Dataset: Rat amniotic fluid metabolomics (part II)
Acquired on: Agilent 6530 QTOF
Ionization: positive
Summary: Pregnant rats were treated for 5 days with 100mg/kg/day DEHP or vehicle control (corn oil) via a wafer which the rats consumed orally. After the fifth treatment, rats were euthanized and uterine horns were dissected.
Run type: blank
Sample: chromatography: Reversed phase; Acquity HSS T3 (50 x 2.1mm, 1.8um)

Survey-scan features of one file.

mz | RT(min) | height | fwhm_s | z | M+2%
504.308 | 21.98 | 1.4e5 | 4 | 1 | 5
260.640 | 21.98 | 9.5e4 | 4 | 2 | -
568.338 | 21.98 | 5.9e4 | 4 | 1 | 6
590.322 | 21.99 | 3.3e4 | 3 | 1 | 9
385.293 | 22.00 | 1.2e5 | 5 | 1 | -
502.295 | 22.00 | 8.1e4 | 3 | 1 | -
270.624 | 22.00 | 3.6e4 | 4 | 2 | -
526.295 | 22.01 | 3.4e4 | 3 | 1 | -
143.960 | 22.02 | 3.7e4 | 45 | - | -
184.986 | 22.02 | 3.5e4 | 63 | 1 | 39
429.320 | 22.03 | 4.0e5 | 5 | 1 | 5
321.240 | 22.04 | 1.4e5 | 3 | 1 | 10
355.225 | 22.04 | 9.0e4 | 2 | 1 | -
265.147 | 22.04 | 3.8e4 | 2 | 1 | -
245.159 | 22.04 | 2.8e4 | 4 | 2 | -
473.346 | 22.05 | 3.5e5 | 4 | 1 | 5
517.372 | 22.06 | 1.6e5 | 4 | 1 | -
542.323 | 22.06 | 6.7e5 | 4 | 1 | -
279.648 | 22.06 | 4.2e5 | 3 | 2 | -
539.313 | 22.06 | 3.1e5 | 4 | 2 | -
288.634 | 22.06 | 3.8e4 | 5 | - | -
548.298 | 22.06 | 3.8e4 | 5 | 2 | -
798.978 | 22.07 | 1.2e5 | 3 | 2 | -
520.341 | 22.08 | 3.2e6 | 4 | 1 | 6
810.977 | 22.08 | 5.2e4 | 4 | 2 | -
544.340 | 22.10 | 8.4e5 | 4 | 1 | 6
568.339 | 22.10 | 1.4e5 | 4 | 1 | -
566.322 | 22.10 | 1.3e5 | 5 | 1 | -
551.312 | 22.10 | 8.1e4 | 4 | 2 | -
997.624 | 22.10 | 3.7e4 | 4 | 1 | -
563.314 | 22.10 | 2.7e4 | 4 | 2 | -
478.294 | 22.11 | 1.5e5 | 3 | 1 | 5
561.397 | 22.11 | 5.2e4 | 5 | 1 | -
502.294 | 22.11 | 9.8e4 | 3 | 1 | -
526.294 | 22.11 | 5.0e4 | 4 | - | -
527.310 | 22.12 | 9.6e4 | 4 | 2 | -
786.977 | 22.12 | 3.2e4 | 3 | 2 | -
496.340 | 22.13 | 2.0e6 | 4 | 1 | 5
991.673 | 22.13 | 2.7e5 | 2 | 1 | 17
774.977 | 22.13 | 4.0e4 | 3 | 2 | -
518.322 | 22.14 | 5.0e5 | 4 | 1 | -
515.312 | 22.14 | 1.5e5 | 3 | 2 | -
762.977 | 22.14 | 5.3e4 | 3 | 2 | -
267.647 | 22.15 | 3.2e5 | 4 | 2 | -
508.339 | 22.16 | 4.3e4 | 4 | 1 | 7
530.320 | 22.16 | 2.7e4 | 4 | - | -
546.355 | 22.18 | 7.8e4 | 3 | 1 | -
568.337 | 22.18 | 7.6e4 | 4 | 1 | -
292.655 | 22.18 | 3.9e4 | 4 | 2 | -
125.986 | 22.20 | 3.1e5 | 5 | 1 | 1
84.960 | 22.20 | 1.1e5 | 5 | 1 | -
143.959 | 22.20 | 4.3e4 | 6 | - | -
141.959 | 22.20 | 3.0e4 | 6 | - | -
184.985 | 22.21 | 4.0e4 | 6 | - | -
357.240 | 22.21 | 3.7e4 | 4 | 1 | -
381.241 | 22.21 | 3.3e4 | 3 | 1 | -
321.240 | 22.21 | 3.1e4 | 4 | 1 | -
267.648 | 22.22 | 4.5e5 | 2 | 2 | -
276.634 | 22.22 | 3.0e4 | 3 | 2 | -
580.293 | 22.22 | 3.0e4 | 2 | - | -
518.323 | 22.23 | 7.2e5 | 8 | 1 | -
515.313 | 22.23 | 3.3e5 | 2 | 2 | -
762.979 | 22.23 | 1.8e5 | 6 | 2 | -
524.299 | 22.23 | 4.4e4 | 2 | 2 | -
570.355 | 22.23 | 3.6e4 | 3 | 1 | -
496.342 | 22.25 | 3.9e6 | 5 | 1 | 5
991.676 | 22.26 | 3.2e6 | 3 | 1 | 20
454.294 | 22.28 | 2.9e4 | 4 | 1 | -
524.309 | 22.29 | 3.8e4 | 3 | - | -
546.357 | 22.30 | 3.1e5 | 3 | 1 | 7
540.320 | 22.30 | 7.2e4 | 3 | 2 | -
787.985 | 22.30 | 3.6e4 | 3 | 2 | -
276.634 | 22.30 | 2.6e4 | 4 | - | -
267.648 | 22.31 | 3.3e5 | 5 | 2 | -
568.338 | 22.31 | 1.0e5 | 4 | 1 | -
292.655 | 22.31 | 6.5e4 | 3 | 2 | -
357.241 | 22.32 | 1.7e5 | 3 | 1 | -
317.248 | 22.32 | 4.8e4 | 3 | 1 | 5
570.354 | 22.33 | 4.1e4 | 3 | 1 | -
592.338 | 22.33 | 2.9e4 | 2 | 1 | -
125.986 | 22.34 | 2.3e5 | 4 | 1 | 1
84.960 | 22.34 | 8.7e4 | 4 | - | -
143.959 | 22.34 | 4.1e4 | 5 | - | -
184.985 | 22.34 | 3.9e4 | 5 | - | -
349.215 | 22.35 | 5.6e4 | 2 | 1 | -
528.322 | 22.36 | 5.9e4 | 3 | 2 | -
522.357 | 22.38 | 2.5e6 | 4 | 1 | 6
544.338 | 22.38 | 6.7e5 | 7 | 1 | -
541.329 | 22.38 | 3.0e5 | 4 | 2 | -
802.002 | 22.38 | 1.3e5 | 3 | 2 | -
550.316 | 22.38 | 4.4e4 | 4 | 2 | -
480.310 | 22.39 | 8.9e4 | 3 | 1 | 5
280.656 | 22.40 | 3.8e5 | 6 | 2 | -
289.642 | 22.40 | 4.8e4 | 6 | 2 | -
520.311 | 22.40 | 4.0e4 | 3 | 2 | -
535.330 | 22.42 | 4.1e4 | 5 | 2 | -
367.189 | 22.44 | 6.8e4 | 4 | 1 | 41
520.322 | 22.44 | 4.4e4 | 2 | 2 | -
480.344 | 22.45 | 2.5e5 | 3 | 1 | 8
502.327 | 22.45 | 1.3e5 | 2 | 1 | 8
308.190 | 22.45 | 9.5e4 | 3 | 1 | 3
267.163 | 22.45 | 6.1e4 | 3 | - | -
259.649 | 22.45 | 5.8e4 | 3 | 2 | -
507.363 | 22.45 | 4.9e4 | 8 | 1 | -
438.299 | 22.46 | 5.1e4 | 3 | - | -
572.370 | 22.46 | 4.5e4 | 3 | 1 | 10
594.350 | 22.46 | 3.4e4 | 3 | 1 | -
510.357 | 22.47 | 3.3e5 | 3 | 1 | 6
532.339 | 22.47 | 2.6e5 | 3 | - | -
274.655 | 22.47 | 9.1e4 | 3 | 2 | -
377.267 | 22.47 | 8.3e4 | 3 | 1 | -
529.336 | 22.47 | 2.7e4 | 3 | - | -
413.767 | 22.49 | 3.9e4 | 3 | 2 | -
303.232 | 22.49 | 3.6e4 | 3 | 1 | -
341.180 | 22.49 | 2.8e4 | 3 | 1 | -
317.180 | 22.50 | 1.6e5 | 4 | 1 | -
279.232 | 22.50 | 1.0e5 | 4 | 1 | -
595.403 | 22.50 | 4.4e4 | 2 | - | -
415.282 | 22.50 | 3.2e4 | 6 | 1 | -
482.362 | 22.51 | 3.3e5 | 3 | 1 | 5
504.343 | 22.51 | 2.4e5 | 3 | 1 | -
399.770 | 22.51 | 7.1e4 | 3 | 2 | -
335.153 | 22.51 | 5.6e4 | 4 | 1 | 41
351.252 | 22.51 | 3.4e4 | 5 | 1 | -
159.093 | 22.51 | 3.3e4 | 4 | 2 | -
548.370 | 22.51 | 9.3e4 | 4 | 1 | -
570.353 | 22.51 | 7.1e4 | 3 | 1 | -
260.658 | 22.51 | 5.0e4 | 4 | 2 | -
461.325 | 22.51 | 3.3e4 | 4 | 1 | -
293.663 | 22.51 | 3.0e4 | 3 | 2 | -
487.342 | 22.52 | 3.3e4 | 8 | - | -
489.355 | 22.53 | 7.9e4 | 5 | 1 | 29
506.357 | 22.54 | 3.2e4 | 4 | - | -
541.381 | 22.54 | 2.8e4 | 4 | - | -
281.662 | 22.56 | 1.6e5 | 3 | 2 | -
524.370 | 22.56 | 8.3e5 | 3 | 1 | 5
546.352 | 22.56 | 5.4e5 | 3 | - | -
408.773 | 22.56 | 7.8e4 | 3 | 2 | -
543.343 | 22.56 | 7.2e4 | 3 | 2 | -
352.179 | 22.56 | 5.7e4 | 4 | 1 | 39
293.179 | 22.57 | 1.2e5 | 4 | 1 | -
334.205 | 22.57 | 4.8e4 | 4 | - | -
704.446 | 22.58 | 5.0e4 | 4 | 1 | 12
650.438 | 22.58 | 4.9e4 | 4 | 1 | 10
515.369 | 22.59 | 3.3e4 | 4 | - | -
508.377 | 22.60 | 2.1e5 | 3 | 1 | 8
530.359 | 22.60 | 1.3e5 | 3 | 1 | 13
273.666 | 22.60 | 6.1e4 | 3 | 2 | -
269.227 | 22.61 | 1.2e5 | 3 | 1 | -
353.266 | 22.61 | 8.2e4 | 3 | 1 | 4
282.279 | 22.61 | 6.9e4 | 4 | 1 | -
304.262 | 22.61 | 5.8e4 | 3 | - | -
513.355 | 22.61 | 3.5e4 | 3 | 1 | -
281.663 | 22.63 | 3.1e5 | 4 | 2 | -
290.650 | 22.63 | 3.1e4 | 5 | 2 | -
552.331 | 22.64 | 3.8e4 | 4 | 2 | -
524.373 | 22.65 | 2.6e6 | 5 | 1 | 6
482.326 | 22.66 | 4.0e4 | 5 | 1 | -
805.025 | 22.66 | 1.2e5 | 4 | 2 | -
543.345 | 22.67 | 2.6e5 | 5 | 2 | -
433.782 | 22.68 | 7.3e4 | 3 | 2 | -
445.782 | 22.68 | 4.0e4 | 3 | 2 | -
421.782 | 22.69 | 9.2e4 | 4 | 2 | -
305.248 | 22.69 | 6.5e4 | 3 | 1 | -
343.194 | 22.69 | 3.6e4 | 3 | - | -
459.808 | 22.69 | 2.8e4 | 3 | 2 | -
546.354 | 22.70 | 2.3e6 | 3 | 1 | 6
379.282 | 22.70 | 1.8e5 | 3 | 1 | 4
535.396 | 22.70 | 9.1e4 | 3 | 1 | -
842.556 | 22.70 | 2.8e4 | 3 | 1 | 19
463.342 | 22.71 | 6.0e4 | 3 | 1 | 24
509.380 | 22.71 | 4.0e4 | 3 | 1 | -
518.343 | 22.71 | 3.8e4 | 3 | - | -
281.247 | 22.71 | 3.5e4 | 3 | - | -
556.369 | 22.71 | 3.5e4 | 3 | - | -
557.377 | 22.71 | 3.3e4 | 4 | 1 | -
572.369 | 22.71 | 2.3e5 | 3 | 1 | 10
599.434 | 22.71 | 1.3e5 | 4 | 1 | 12
550.387 | 22.71 | 1.2e5 | 3 | - | -
559.396 | 22.71 | 6.0e4 | 6 | 1 | -
513.355 | 22.71 | 5.9e4 | 3 | 1 | -
319.195 | 22.72 | 2.6e5 | 4 | 1 | -
337.168 | 22.72 | 8.8e4 | 5 | 1 | 38
517.385 | 22.72 | 3.7e4 | 5 | - | -
487.340 | 22.73 | 7.9e4 | 4 | 1 | -
477.356 | 22.74 | 3.3e4 | 4 | 1 | -
408.310 | 22.77 | 2.4e5 | 3 | 1 | 4
228.195 | 22.77 | 5.4e4 | 3 | - | -
125.986 | 22.78 | 1.7e5 | 6 | 1 | -
84.960 | 22.78 | 6.6e4 | 6 | - | -
466.332 | 22.78 | 5.9e4 | 3 | - | -
508.376 | 22.78 | 4.6e4 | 3 | 1 | -
184.985 | 22.78 | 4.1e4 | 5 | 1 | 39
143.959 | 22.79 | 4.3e4 | 5 | - | -
538.393 | 22.81 | 4.2e4 | 4 | - | -
537.411 | 22.81 | 2.9e4 | 4 | - | -
561.413 | 22.81 | 5.8e5 | 4 | 1 | -
577.391 | 22.81 | 5.2e4 | 3 | 1 | -
485.297 | 22.81 | 4.3e4 | 5 | 1 | -
563.428 | 22.82 | 5.2e5 | 6 | 1 | 7
489.355 | 22.82 | 1.2e5 | 4 | 1 | -
521.418 | 22.82 | 9.0e4 | 4 | 1 | -
546.356 | 22.82 | 8.0e4 | 4 | - | -
560.380 | 22.82 | 5.3e4 | 3 | - | -
579.399 | 22.82 | 3.4e4 | 10 | 1 | -
635.478 | 22.82 | 2.9e4 | 9 | 1 | -
547.368 | 22.82 | 2.7e4 | 4 | 1 | -
336.221 | 22.83 | 1.7e5 | 5 | 1 | 3
295.195 | 22.83 | 1.5e5 | 5 | 1 | -
395.221 | 22.83 | 9.0e4 | 5 | 1 | 38
732.478 | 22.83 | 8.1e4 | 3 | 1 | 13
551.433 | 22.83 | 6.5e4 | 4 | 1 | -
678.469 | 22.83 | 4.7e4 | 3 | 1 | 11
503.371 | 22.83 | 2.7e4 | 5 | - | -
408.308 | 22.84 | 2.2e5 | 3 | 1 | -
532.374 | 22.84 | 2.2e5 | 2 | 1 | -
510.392 | 22.84 | 1.5e5 | 2 | 1 | 7
541.387 | 22.84 | 1.1e5 | 4 | 1 | -
228.195 | 22.84 | 5.2e4 | 3 | 1 | -
221.175 | 22.84 | 3.4e4 | 2 | - | -
700.452 | 22.84 | 2.7e4 | 3 | 1 | 17
250.177 | 22.84 | 2.7e4 | 3 | - | -
491.371 | 22.85 | 5.6e5 | 7 | 1 | -
535.396 | 22.85 | 6.0e4 | 4 | - | -
507.339 | 22.86 | 4.9e4 | 4 | - | -
125.986 | 22.87 | 1.5e5 | 3 | 1 | -
84.960 | 22.87 | 5.6e4 | 3 | - | -
143.959 | 22.87 | 3.4e4 | 3 | - | -
184.985 | 22.87 | 3.1e4 | 3 | - | -
365.267 | 22.89 | 2.7e4 | 4 | - | -
615.461 | 22.90 | 5.1e5 | 5 | 1 | -
631.438 | 22.90 | 5.9e4 | 5 | 1 | -
597.449 | 22.90 | 5.0e4 | 4 | 1 | -
558.395 | 22.90 | 4.1e4 | 4 | - | -
493.378 | 22.90 | 4.0e4 | 8 | 1 | -
437.360 | 22.90 | 3.9e4 | 3 | 1 | -
513.355 | 22.90 | 3.6e4 | 7 | 1 | -
575.460 | 22.90 | 2.9e4 | 3 | 1 | -
489.355 | 22.91 | 9.0e4 | 3 | 1 | -
362.237 | 22.91 | 8.0e4 | 5 | 1 | -
613.442 | 22.91 | 7.0e4 | 9 | 1 | -
589.443 | 22.91 | 5.6e4 | 9 | 1 | -
327.228 | 22.91 | 3.3e4 | 3 | 1 | -
536.406 | 22.91 | 3.2e4 | 4 | - | -
447.345 | 22.91 | 2.7e4 | 11 | 1 | -
321.211 | 22.91 | 2.8e5 | 5 | 1 | -
603.465 | 22.91 | 1.5e5 | 4 | 1 | 13
515.374 | 22.91 | 1.2e5 | 4 | 1 | -
471.347 | 22.91 | 1.1e5 | 6 | 1 | -
310.311 | 22.91 | 9.5e4 | 3 | 1 | -
380.211 | 22.91 | 9.1e4 | 5 | 1 | 40
332.293 | 22.91 | 8.8e4 | 3 | 1 | -
381.297 | 22.91 | 7.1e4 | 4 | - | -
543.402 | 22.91 | 6.4e4 | 12 | 1 | -
545.416 | 22.91 | 4.2e4 | 5 | - | -
577.475 | 22.91 | 3.9e4 | 5 | 1 | -
591.460 | 22.92 | 9.9e4 | 6 | 1 | -
587.428 | 22.92 | 3.3e4 | 4 | 1 | -
828.536 | 22.93 | 2.6e4 | 3 | 1 | 30
465.390 | 22.94 | 4.5e4 | 3 | 1 | -
574.389 | 22.95 | 4.4e4 | 3 | - | -
552.403 | 22.95 | 3.9e4 | 4 | 1 | -
517.387 | 22.96 | 1.2e5 | 8 | 1 | -
593.474 | 22.96 | 3.8e4 | 11 | 1 | -
473.360 | 22.98 | 3.5e4 | 10 | 1 | -
449.361 | 23.01 | 4.1e4 | 4 | 1 | -
617.476 | 23.02 | 8.5e5 | 5 | 1 | -
633.447 | 23.02 | 7.5e4 | 6 | 1 | -
595.488 | 23.02 | 4.9e4 | 5 | 1 | -
577.482 | 23.02 | 4.0e4 | 5 | 1 | -
365.245 | 23.06 | 4.4e4 | 3 | 1 | -
191.109 | 23.06 | 3.3e4 | 3 | 2 | -
803.543 | 23.07 | 1.2e6 | 3 | 1 | 16
343.263 | 23.07 | 7.1e4 | 3 | 1 | -
436.342 | 23.07 | 4.8e4 | 4 | 1 | 5
256.146 | 23.07 | 3.1e4 | 3 | 2 | -
475.237 | 23.07 | 2.9e4 | 3 | 1 | -
413.267 | 23.08 | 1.3e6 | 4 | 1 | 4
391.285 | 23.08 | 2.2e5 | 3 | 1 | 7
798.562 | 23.10 | 3.7e4 | 4 | 1 | 16
319.263 | 23.11 | 2.9e5 | 3 | 1 | 3
519.402 | 23.11 | 1.3e5 | 3 | 1 | -
179.109 | 23.11 | 9.6e4 | 3 | 2 | -
341.245 | 23.11 | 2.7e4 | 3 | - | -
167.109 | 23.14 | 1.0e5 | 3 | 2 | -
281.248 | 23.14 | 4.1e4 | 7 | - | -
314.238 | 23.14 | 3.4e4 | 2 | 2 | -
187.622 | 23.14 | 3.4e4 | 3 | 2 | -
295.263 | 23.15 | 9.7e4 | 3 | 1 | -
635.457 | 23.16 | 7.2e4 | 6 | 1 | 15
619.492 | 23.16 | 5.7e5 | 7 | 1 | 9
641.473 | 23.16 | 2.9e4 | 3 | 1 | 20
323.227 | 23.17 | 1.8e5 | 3 | 1 | 3
364.253 | 23.17 | 1.6e5 | 3 | 1 | 4
597.452 | 23.17 | 1.1e5 | 4 | 1 | 28
423.254 | 23.17 | 1.0e5 | 4 | 1 | 41
818.533 | 23.17 | 8.2e4 | 3 | 1 | -
607.498 | 23.17 | 7.1e4 | 3 | 1 | -
545.419 | 23.17 | 5.0e4 | 4 | 1 | -
182.630 | 23.17 | 2.6e4 | 4 | 2 | -
812.542 | 23.18 | 7.2e4 | 3 | 1 | 16
435.381 | 23.18 | 2.9e4 | 3 | 1 | -
796.547 | 23.21 | 2.1e5 | 4 | 1 | -
774.565 | 23.21 | 1.9e5 | 3 | 1 | 12
406.758 | 23.21 | 7.2e4 | 4 | 2 | -
756.553 | 23.21 | 3.3e4 | 4 | 1 | 15
583.256 | 23.22 | 2.3e5 | 4 | 1 | 17
645.293 | 23.22 | 2.1e5 | 4 | 1 | 10
613.266 | 23.22 | 1.3e5 | 4 | 1 | 14
667.274 | 23.22 | 5.5e4 | 4 | 1 | 15
581.240 | 23.22 | 4.8e4 | 4 | 1 | -
605.237 | 23.22 | 3.6e4 | 4 | 1 | -
867.371 | 23.22 | 3.1e4 | 3 | 1 | -
299.139 | 23.22 | 3.1e4 | 4 | 1 | -
603.223 | 23.23 | 3.3e4 | 3 | 1 | -
360.324 | 23.24 | 4.8e5 | 3 | 1 | 3
338.342 | 23.24 | 3.9e5 | 3 | 1 | 3
675.675 | 23.24 | 5.8e4 | 3 | 1 | 10
188.648 | 23.24 | 3.3e4 | 3 | 2 | -
647.511 | 23.26 | 3.6e4 | 3 | 1 | -
844.547 | 23.27 | 1.1e5 | 4 | 1 | -
430.758 | 23.27 | 3.4e4 | 6 | 2 | -
820.547 | 23.28 | 1.3e5 | 4 | 1 | -
822.563 | 23.28 | 1.3e5 | 5 | 1 | -
321.279 | 23.30 | 3.6e4 | 3 | 1 | -
800.580 | 23.32 | 6.5e4 | 8 | 1 | 11
175.622 | 23.32 | 6.2e4 | 4 | 2 | -
419.766 | 23.32 | 4.0e4 | 9 | 2 | -
418.759 | 23.33 | 4.9e4 | 12 | - | -
673.530 | 23.34 | 9.9e4 | 3 | 1 | 10
798.565 | 23.34 | 9.2e4 | 9 | 1 | -
356.242 | 23.34 | 4.4e4 | 4 | 2 | -
846.563 | 23.38 | 5.1e4 | 6 | 1 | -
820.548 | 23.40 | 1.2e5 | 6 | 1 | -
188.630 | 23.42 | 3.2e4 | 3 | 2 | -
168.117 | 23.42 | 3.1e4 | 4 | 2 | -
297.279 | 23.42 | 2.7e4 | 3 | 1 | -
599.464 | 23.45 | 3.1e4 | 11 | 1 | -
99.969 | 23.46 | 2.7e4 | 39 | - | -
143.959 | 23.47 | 7.2e4 | 39 | - | -
184.986 | 23.47 | 6.6e4 | 39 | - | -
125.986 | 23.48 | 2.7e5 | 39 | - | -
84.960 | 23.48 | 9.9e4 | 39 | - | -
186.981 | 23.48 | 2.7e4 | 22 | - | -
168.983 | 23.49 | 2.7e4 | 39 | - | -
145.955 | 23.51 | 2.9e4 | 22 | 1 | 15
485.361 | 23.53 | 1.2e5 | 3 | 1 | 6
824.578 | 23.54 | 2.1e5 | 4 | 1 | 16
802.595 | 23.54 | 7.7e4 | 4 | 1 | -
420.773 | 23.54 | 7.1e4 | 4 | 2 | -
655.490 | 23.56 | 6.3e4 | 4 | 1 | 11
872.578 | 23.57 | 4.1e4 | 3 | 1 | -
675.546 | 23.61 | 4.6e5 | 4 | 1 | 9
697.527 | 23.61 | 3.0e5 | 5 | 1 | 9
357.250 | 23.61 | 2.6e5 | 4 | 2 | -
694.516 | 23.61 | 8.6e4 | 3 | 2 | -
386.749 | 23.61 | 2.7e4 | 4 | 2 | -
848.578 | 23.66 | 7.9e4 | 5 | 1 | -
850.593 | 23.66 | 5.2e4 | 3 | 1 | 25
701.561 | 23.70 | 6.1e5 | 4 | 1 | 10
723.543 | 23.70 | 2.8e5 | 6 | 1 | 10
370.258 | 23.70 | 2.4e5 | 5 | 2 | -
720.531 | 23.70 | 9.6e4 | 4 | 2 | -
379.244 | 23.70 | 4.1e4 | 5 | 2 | -
796.543 | 23.74 | 2.6e4 | 3 | 1 | 23
848.578 | 23.76 | 7.2e4 | 3 | 1 | -
711.542 | 23.80 | 2.0e5 | 4 | 1 | 10
364.257 | 23.80 | 1.3e5 | 4 | 2 | -
708.530 | 23.80 | 2.7e4 | 3 | 2 | -
689.560 | 23.81 | 2.3e5 | 4 | 1 | 10
469.367 | 23.82 | 3.0e5 | 3 | 1 | 5
429.373 | 23.82 | 4.9e4 | 3 | 1 | 6
727.572 | 23.82 | 4.4e4 | 4 | 1 | 13
749.556 | 23.82 | 2.8e4 | 5 | 1 | 17
776.522 | 23.85 | 7.6e4 | 4 | 1 | -
754.537 | 23.85 | 7.2e4 | 5 | 1 | 13
396.747 | 23.85 | 3.2e4 | 4 | 2 | -
722.555 | 23.87 | 3.8e4 | 4 | 1 | 18
752.522 | 23.89 | 2.1e5 | 4 | 1 | -
730.540 | 23.89 | 1.7e5 | 4 | 1 | 11
384.747 | 23.89 | 9.7e4 | 4 | 2 | -
826.541 | 23.91 | 3.7e4 | 8 | 1 | 18
802.536 | 23.95 | 1.2e5 | 4 | 1 | 24
409.754 | 23.96 | 4.7e4 | 4 | 2 | -
778.536 | 23.97 | 1.1e5 | 3 | 1 | -
397.754 | 23.97 | 6.0e4 | 3 | 2 | -
371.265 | 23.98 | 1.6e5 | 3 | 2 | -
756.554 | 23.98 | 1.4e5 | 4 | 1 | -
749.035 | 23.98 | 2.8e4 | 2 | 2 | -
725.558 | 23.99 | 1.8e5 | 7 | 1 | -
722.546 | 23.99 | 7.8e4 | 6 | 2 | -
703.577 | 24.01 | 1.0e6 | 5 | 1 | 11
780.555 | 24.05 | 2.2e5 | 4 | 1 | -
802.537 | 24.06 | 6.9e4 | 4 | 1 | -
761.036 | 24.06 | 2.7e4 | 4 | 2 | -
409.754 | 24.07 | 3.8e4 | 4 | 2 | -
778.537 | 24.08 | 6.2e4 | 5 | 1 | -
397.755 | 24.08 | 3.9e4 | 5 | 2 | -
806.569 | 24.09 | 1.9e5 | 5 | 1 | 15
828.552 | 24.09 | 9.0e4 | 4 | 1 | 19
